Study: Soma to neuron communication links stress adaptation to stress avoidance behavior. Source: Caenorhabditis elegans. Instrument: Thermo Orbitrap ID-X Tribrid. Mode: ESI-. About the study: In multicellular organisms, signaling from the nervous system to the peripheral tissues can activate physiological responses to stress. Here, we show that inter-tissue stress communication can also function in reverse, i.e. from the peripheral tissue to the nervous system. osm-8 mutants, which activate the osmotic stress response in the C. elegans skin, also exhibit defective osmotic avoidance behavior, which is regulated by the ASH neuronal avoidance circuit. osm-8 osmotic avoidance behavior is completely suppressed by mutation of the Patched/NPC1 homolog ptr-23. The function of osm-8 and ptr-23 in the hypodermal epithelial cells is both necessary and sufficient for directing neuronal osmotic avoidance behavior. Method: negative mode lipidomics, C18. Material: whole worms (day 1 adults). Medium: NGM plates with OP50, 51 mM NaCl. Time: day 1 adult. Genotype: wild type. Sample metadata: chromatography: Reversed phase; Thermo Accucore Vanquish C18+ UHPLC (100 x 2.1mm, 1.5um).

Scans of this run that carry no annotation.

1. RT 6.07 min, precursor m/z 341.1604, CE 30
341.2323 / 999, 341.2738 / 549, 399.5156 / 405, 2294.1228 / 637, 4404.4878 / 532

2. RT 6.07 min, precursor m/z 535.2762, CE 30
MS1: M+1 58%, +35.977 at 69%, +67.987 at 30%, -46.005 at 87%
59.0140 / 999, 99.0453 / 480, 113.0608 / 519, 124.8993 / 578, 200.0889 / 509, 334.9449 / 563, 363.1324 / 503, 530.6744 / 529

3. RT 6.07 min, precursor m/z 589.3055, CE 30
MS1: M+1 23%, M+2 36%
87.0089 / 628, 127.0396 / 271, 145.0503 / 999, 283.2645 / 242, 397.8984 / 167

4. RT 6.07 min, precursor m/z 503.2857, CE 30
59.0139 / 512, 359.1547 / 999, 365.0107 / 181, 427.2173 / 695, 443.2466 / 464

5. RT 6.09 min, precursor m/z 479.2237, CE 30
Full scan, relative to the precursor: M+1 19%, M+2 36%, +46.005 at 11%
59.0139 / 907, 61.9883 / 999, 128.1015 / 724, 179.1062 / 711

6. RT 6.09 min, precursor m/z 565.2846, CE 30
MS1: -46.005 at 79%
73.9102 / 192, 100.1252 / 163, 121.0294 / 999, 129.0147 / 191, 219.1533 / 190, 357.8646 / 216, 359.1546 / 668, 427.2173 / 286

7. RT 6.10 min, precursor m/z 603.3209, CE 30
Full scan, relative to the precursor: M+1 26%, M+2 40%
87.0085 / 608, 97.0658 / 999, 101.0244 / 422, 159.0663 / 945, 503.7560 / 460

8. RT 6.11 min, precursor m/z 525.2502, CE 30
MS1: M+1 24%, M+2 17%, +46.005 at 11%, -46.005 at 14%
70.9187 / 74, 122.8651 / 67, 171.1734 / 70, 181.1194 / 78, 247.0619 / 78, 312.9873 / 79, 359.1539 / 999, 427.2166 / 438, 443.2474 / 195, 465.2293 / 503, 466.2292 / 92, 480.6675 / 85

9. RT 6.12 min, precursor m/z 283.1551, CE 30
283.1982 / 8, 283.2643 / 999, 283.3291 / 6, 283.3466 / 7

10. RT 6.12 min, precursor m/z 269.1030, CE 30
86.0304 / 999, 225.1533 / 898

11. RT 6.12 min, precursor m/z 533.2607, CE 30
59.0141 / 999, 89.0245 / 605, 361.1361 / 699, 422.7802 / 402

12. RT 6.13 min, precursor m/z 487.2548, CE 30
56.7736 / 300, 59.0139 / 999, 87.0085 / 431

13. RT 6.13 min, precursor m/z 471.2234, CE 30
59.0139 / 999, 61.9978 / 321, 80.0058 / 284, 124.0506 / 282, 164.1771 / 316, 394.2408 / 329, 464.7635 / 270

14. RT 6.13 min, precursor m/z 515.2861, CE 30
57.0792 / 353, 59.0140 / 999, 67.5938 / 394, 81.2774 / 353, 96.4676 / 380, 101.6786 / 439, 124.2384 / 356, 240.1121 / 385, 283.5992 / 372

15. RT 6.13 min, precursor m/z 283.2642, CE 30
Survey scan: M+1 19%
283.1988 / 7, 283.2643 / 999, 283.3296 / 5, 283.3466 / 7

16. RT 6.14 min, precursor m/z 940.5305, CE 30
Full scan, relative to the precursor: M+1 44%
141.0169 / 999, 182.1895 / 40, 204.1110 / 38, 253.7263 / 36, 301.2212 / 44, 447.4957 / 39

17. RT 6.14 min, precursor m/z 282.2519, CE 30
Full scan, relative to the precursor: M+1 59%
93.3146 / 64, 99.7160 / 65, 116.2279 / 65, 134.5977 / 57, 206.1351 / 56, 282.2522 / 999

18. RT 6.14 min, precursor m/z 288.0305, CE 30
59.0138 / 999, 59.9299 / 29, 185.9627 / 45, 203.9728 / 151, 227.9740 / 146, 228.9805 / 34

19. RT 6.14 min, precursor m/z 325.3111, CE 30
59.0139 / 156, 80.8864 / 105, 325.3132 / 999

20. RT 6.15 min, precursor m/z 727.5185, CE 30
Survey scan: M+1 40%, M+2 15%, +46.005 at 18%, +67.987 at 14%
359.1543 / 999, 383.8660 / 148, 415.9558 / 136, 427.2178 / 535, 443.2505 / 405, 446.4412 / 151, 559.8474 / 172, 610.3743 / 156, 676.0344 / 160

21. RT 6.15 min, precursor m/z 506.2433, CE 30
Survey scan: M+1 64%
59.3282 / 97, 60.3741 / 104, 61.9883 / 999, 67.2702 / 91, 122.4251 / 111, 235.6386 / 91, 278.5727 / 124

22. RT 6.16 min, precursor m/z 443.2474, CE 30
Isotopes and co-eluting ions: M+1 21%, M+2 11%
359.1536 / 999, 360.1553 / 35, 427.2164 / 577, 428.2179 / 26, 443.2472 / 55

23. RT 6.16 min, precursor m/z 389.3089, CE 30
52.2453 / 69, 59.0138 / 999, 96.0999 / 49, 142.9100 / 61

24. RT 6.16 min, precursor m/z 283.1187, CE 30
282.2523 / 5, 283.1842 / 5, 283.1992 / 7, 283.2643 / 999, 283.3298 / 6, 283.3465 / 7

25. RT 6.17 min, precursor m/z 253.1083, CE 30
127.0762 / 206, 131.0407 / 204, 209.1546 / 999

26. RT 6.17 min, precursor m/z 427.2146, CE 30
59.0138 / 203, 75.0086 / 577, 121.0285 / 110, 351.3287 / 397, 427.2186 / 999

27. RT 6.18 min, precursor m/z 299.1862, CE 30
59.0139 / 876, 87.0085 / 589, 106.9157 / 261, 113.0607 / 353, 183.0641 / 260, 217.0029 / 999, 217.9776 / 251, 299.1896 / 821

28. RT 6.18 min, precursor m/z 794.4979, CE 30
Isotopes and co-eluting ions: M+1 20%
182.1101 / 461, 281.2490 / 999, 517.6938 / 475, 794.4945 / 598

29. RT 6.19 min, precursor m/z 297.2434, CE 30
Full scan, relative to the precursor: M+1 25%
163.7781 / 52, 297.2438 / 999

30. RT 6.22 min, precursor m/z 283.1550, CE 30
283.1826 / 7, 283.1986 / 5, 283.2644 / 999, 283.3300 / 6, 283.3462 / 7

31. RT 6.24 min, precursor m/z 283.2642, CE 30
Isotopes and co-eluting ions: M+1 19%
283.1823 / 7, 283.1986 / 6, 283.2643 / 999, 283.3467 / 7

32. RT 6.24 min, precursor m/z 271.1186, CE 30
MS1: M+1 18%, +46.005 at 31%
57.0347 / 251, 59.0138 / 312, 87.0091 / 602, 95.9499 / 210, 271.1205 / 999

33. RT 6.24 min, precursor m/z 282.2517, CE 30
89.1142 / 84, 96.9894 / 59, 201.0228 / 83, 236.1032 / 73, 265.2559 / 92, 282.2524 / 999

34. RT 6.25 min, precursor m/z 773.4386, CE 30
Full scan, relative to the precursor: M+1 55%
140.0119 / 77, 157.1465 / 79, 196.0374 / 110, 223.1345 / 142, 257.2286 / 88, 277.2172 / 404, 281.2488 / 543, 282.2522 / 407, 283.2664 / 115, 284.2714 / 72, 293.2121 / 999, 294.2155 / 471, 301.2170 / 445, 755.1617 / 64, 773.4470 / 140

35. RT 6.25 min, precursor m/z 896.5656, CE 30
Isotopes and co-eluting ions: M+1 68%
102.1148 / 89, 165.1430 / 79, 167.9574 / 82, 196.1313 / 88, 217.1619 / 104, 246.8377 / 85, 255.0647 / 90, 281.2481 / 999, 282.2510 / 88, 283.2645 / 164, 302.0290 / 93, 315.1981 / 105, 589.5165 / 110, 590.5234 / 112, 701.1187 / 91

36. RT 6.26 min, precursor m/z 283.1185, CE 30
283.1830 / 7, 283.2644 / 999, 283.3468 / 7

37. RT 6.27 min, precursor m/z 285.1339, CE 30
284.1849 / 7, 284.2678 / 999, 284.3321 / 6, 284.3503 / 6, 285.2052 / 6, 285.2707 / 353

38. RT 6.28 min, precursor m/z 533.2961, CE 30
59.0138 / 999, 74.3486 / 529, 87.0090 / 506, 97.0654 / 449

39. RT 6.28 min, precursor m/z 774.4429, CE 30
150.9753 / 365, 281.2497 / 823, 283.2629 / 858, 293.2109 / 718, 294.2168 / 512, 311.2231 / 999

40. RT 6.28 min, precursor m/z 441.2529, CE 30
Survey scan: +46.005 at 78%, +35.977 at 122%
59.0139 / 230, 87.0086 / 80, 218.1368 / 83, 283.2652 / 157, 301.3085 / 76, 327.7764 / 85, 406.8005 / 81, 441.2539 / 999
